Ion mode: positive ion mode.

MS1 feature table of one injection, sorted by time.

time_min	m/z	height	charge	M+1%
2.31	286.145	6.1e1	-	-
2.33	178.131	1.7e2	-	-
2.34	386.132	8.4e1	-	-
2.34	439.047	6.3e1	-	-
2.35	224.084	1.2e2	-	-
2.35	174.099	6.9e1	-	-
2.38	180.072	1.2e2	-	-
2.38	227.082	1.0e2	-	-
2.40	508.150	8.5e1	-	-
2.41	568.171	1.4e2	-	-
2.41	164.076	6.1e1	-	-
2.42	739.121	1.7e2	-	-
2.42	552.176	1.6e2	1	34
2.42	396.023	1.4e2	-	-
2.42	360.138	1.4e2	-	-
2.42	397.028	1.2e2	-	-
2.42	117.040	1.1e2	-	-
2.42	381.066	9.3e1	-	-
2.42	163.049	8.4e1	-	-
2.42	197.053	6.7e1	-	-
2.42	741.120	6.1e1	-	-
2.43	303.998	1.7e2	-	-
2.43	390.089	1.0e2	-	-
2.43	135.052	6.0e1	-	-
2.44	322.117	1.2e2	-	-
2.44	359.010	7.2e1	-	-
2.44	343.050	6.9e1	-	-
2.44	358.003	1.2e2	-	-
2.44	125.028	1.2e2	-	-
2.44	138.060	7.5e1	-	-
2.45	143.040	8.7e1	-	-
2.45	308.139	7.9e1	-	-
2.45	329.062	7.8e1	-	-
2.45	392.101	4.7e1	-	-
2.46	391.091	1.4e2	-	-
2.46	247.134	9.9e1	-	-
2.50	385.110	5.2e1	-	-
2.51	327.055	1.3e2	-	-
2.51	599.155	6.5e1	-	-
2.51	343.018	6.2e1	-	-
